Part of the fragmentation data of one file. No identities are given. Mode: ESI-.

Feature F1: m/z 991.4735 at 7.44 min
mass = [69.9790,74.0246,113.9052,281.2484,446.9451,773.5372,887.7693];
int = [7,7,7,100,8,40,9];

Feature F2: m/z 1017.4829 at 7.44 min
mass = [78.9586,96.9695,198.9178,216.9287,233.2499,281.2490,307.2636,541.7488,784.8480,799.5434,892.6736];
int = [15,51,86,100,7,15,26,6,7,25,7];

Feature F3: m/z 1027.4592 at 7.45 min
mass = [166.8207,255.2344,277.9691,512.5762,809.5247];
int = [13,20,13,14,100];

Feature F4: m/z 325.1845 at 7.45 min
mass = [54.1497,58.3590,60.5320,61.5462,70.3866,77.7334,183.0119,231.3763,325.1847];
int = [1,1,1,1,1,1,3,1,100];

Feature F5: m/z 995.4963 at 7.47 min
mass = [78.9588,96.9696,176.9359,194.9465,687.5478,799.5405];
int = [28,100,14,14,15,37];

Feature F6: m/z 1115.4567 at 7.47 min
mass = [78.9587,96.9696,198.9180,216.9285,296.8941,314.9048,799.5449];
int = [13,29,56,100,3,13,3];

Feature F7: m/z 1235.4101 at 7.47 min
mass = [91.0975,96.9696,198.9180,216.9285,300.8667,318.8770,336.8875,1127.1378,1223.2255];
int = [4,20,20,28,88,100,86,5,5];

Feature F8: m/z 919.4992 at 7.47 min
mass = [72.9013,78.9587,91.0644,96.9697,150.0309,198.9182,216.9285,307.2649,311.6619,488.7715,687.5569];
int = [2,26,2,86,2,100,81,4,2,2,3];

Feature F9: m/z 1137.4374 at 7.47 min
mass = [78.9586,96.9695,100.8516,117.8494,188.0265,198.9182,216.9286,300.8664,318.8767,336.8871,639.9034];
int = [7,24,5,5,5,22,28,70,100,45,7];

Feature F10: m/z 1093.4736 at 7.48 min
mass = [78.9587,88.0602,96.9696,112.9211,194.9477,241.1459,327.0709,687.5506,799.5383];
int = [32,8,100,8,15,10,8,10,87];

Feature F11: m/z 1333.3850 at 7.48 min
mass = [139.0074,300.8663,318.8782,336.8870,583.4363];
int = [35,94,66,100,23];

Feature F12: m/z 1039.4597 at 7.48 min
mass = [78.9585,96.9695,198.9183,216.9283,243.7943,300.8679,318.8773,336.8891,417.9439,542.6684,767.5836];
int = [16,39,20,22,12,100,82,20,12,12,11];

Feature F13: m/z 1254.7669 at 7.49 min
mass = [101.1115,120.8953,186.8079,229.1346,271.1861,308.8926,356.8625];
int = [79,91,94,98,100,89,100];

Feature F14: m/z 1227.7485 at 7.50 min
mass = [424.0501,441.4063,595.1139,596.9667,718.3917,737.0663,915.6046,969.6160];
int = [26,28,29,28,31,29,33,100];

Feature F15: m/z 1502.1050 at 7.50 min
mass = [125.1994,133.9521,154.1698,156.5000,181.9597,214.7342,281.2501,403.3564,616.4661,645.0086,679.5624,687.5470,799.5433,921.2689,1008.9291,1154.9608,1175.5266,1326.8921];
int = [5,5,5,5,5,5,7,5,7,6,5,83,100,6,5,5,9,7];

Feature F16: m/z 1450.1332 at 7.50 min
mass = [168.0432,687.5466];
int = [12,100];

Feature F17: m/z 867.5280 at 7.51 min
mass = [61.9694,78.9588,96.9697,164.9573,345.1589,544.5095,630.4791];
int = [3,16,100,71,3,3,4];

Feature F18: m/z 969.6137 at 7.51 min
mass = [83.0136,95.0140,412.1291,533.2758,765.4218,831.4673,969.6055];
int = [48,37,29,100,31,28,58];

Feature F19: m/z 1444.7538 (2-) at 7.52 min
mass = [258.3079,299.9070,651.3192,687.5496,799.5399,800.5440,1424.3613];
int = [6,5,6,11,100,31,9];

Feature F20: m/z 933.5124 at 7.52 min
mass = [241.0122,255.2337,281.2484,436.0228,539.9557,835.5418];
int = [24,20,28,15,14,100];

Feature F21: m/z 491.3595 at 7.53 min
mass = [96.9355,137.1746,352.7223,473.1912];
int = [18,23,21,100];

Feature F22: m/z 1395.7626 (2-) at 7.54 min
mass = [194.9468,197.8056,198.3187,226.9758,307.4311,473.5823,544.2188,687.5450,799.5424,800.5466,974.2553,1229.2688,1999.3901];
int = [35,5,5,6,6,8,7,25,100,26,8,9,10];

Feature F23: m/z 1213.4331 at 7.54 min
mass = [96.9696,198.9183,216.9288,233.7683,242.0711,314.9060,423.9279,690.0892,713.8815,1107.0856,1208.3181];
int = [24,55,100,4,4,16,4,5,5,6,5];

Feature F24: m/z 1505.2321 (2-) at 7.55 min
mass = [213.3024,216.9282,248.2597,293.6555,355.5339,455.5573,800.5396,907.7081,1619.5801];
int = [48,100,53,55,54,58,77,66,77];

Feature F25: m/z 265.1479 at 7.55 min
mass = [50.5364,52.6249,62.6368,64.7229,69.3870,75.7027,84.7828,91.8258,96.9601,100.4864,104.8448,133.9493,265.1481];
int = [1,1,1,1,2,1,2,1,33,2,2,2,100];

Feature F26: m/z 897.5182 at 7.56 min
mass = [78.9588,96.9697,176.9362,194.9465,281.2487,307.2647,687.5460,799.5440];
int = [20,100,8,6,12,12,10,22];

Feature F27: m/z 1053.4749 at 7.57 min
mass = [152.9961,241.0125,249.1967,253.2177,281.2494,283.2657,359.0435,391.2234,507.8936,600.9310,835.5358];
int = [8,16,4,5,5,8,4,5,4,5,100];

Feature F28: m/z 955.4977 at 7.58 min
mass = [72.9363,143.8520,152.9954,241.0127,253.2174,255.2332,281.2487,283.2643,412.8307,541.9540,702.7324,731.3936,835.5366];
int = [6,6,7,34,10,11,29,12,8,8,9,8,100];

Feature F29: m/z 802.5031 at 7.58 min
mass = [78.9588,96.9696,281.2502,282.2521,283.2546,307.2626,308.2678,309.2695];
int = [24,100,5,9,3,5,8,3];

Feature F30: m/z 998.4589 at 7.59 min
mass = [78.9588,96.9696,176.9363,185.9631,194.9470,445.4443,532.5252,648.6610,802.5037];
int = [30,100,23,2,25,2,2,3,13];

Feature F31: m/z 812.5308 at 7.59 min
mass = [78.9588,96.9697];
int = [27,100];

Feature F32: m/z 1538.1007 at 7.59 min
mass = [173.0027,376.9802,389.0372,451.5341,835.5450,1269.4203];
int = [14,15,14,13,100,17];

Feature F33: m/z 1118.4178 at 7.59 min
mass = [78.9588,96.9694,112.0816,198.9176,216.9286,314.9055,335.2552,803.1617,857.6633,930.9200];
int = [18,22,3,38,100,16,4,4,4,3];

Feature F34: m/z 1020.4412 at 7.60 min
mass = [78.9587,90.0899,96.9696,176.9366,194.9471,198.9178,216.9288,273.9324,977.9802];
int = [21,4,46,6,4,42,100,4,4];

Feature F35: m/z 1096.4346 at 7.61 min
mass = [78.9587,96.9696,176.9361,194.9468,306.3500,347.9991,744.9695,802.5045];
int = [49,100,26,25,10,12,14,42];

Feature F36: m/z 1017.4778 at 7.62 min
mass = [74.9116,74.9161,78.9585,96.9696,115.0816,198.9182,216.9285,977.3796];
int = [6,6,14,44,6,76,100,7];

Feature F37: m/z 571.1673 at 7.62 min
mass = [60.0079,87.9649,114.0540,135.0154,300.8660,340.8025,436.7880,445.0444,473.1898,535.1329];
int = [3,4,3,4,5,4,5,4,100,4];

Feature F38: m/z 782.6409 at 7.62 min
mass = [78.9588,87.8676,168.0432,209.1070,238.9985,313.3117,631.8792,722.6198];
int = [23,2,53,2,2,2,3,100];

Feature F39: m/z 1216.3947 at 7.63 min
mass = [96.9697,188.7705,198.9180,216.9288,314.9055,1203.8241];
int = [30,8,35,100,16,10];

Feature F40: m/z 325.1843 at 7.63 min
mass = [64.0252,106.1330,145.9700,183.0130,322.1474,325.1846];
int = [1,1,1,3,1,100];

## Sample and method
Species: Homo sapiens
Acquired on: Thermo Q Exactive Orbitrap
Material: LNCaP AI cells
Strain: LNCaP AI
Extract: butanol-methanol (1:1)
Method: negative polarity, reversed-phase C18
Sample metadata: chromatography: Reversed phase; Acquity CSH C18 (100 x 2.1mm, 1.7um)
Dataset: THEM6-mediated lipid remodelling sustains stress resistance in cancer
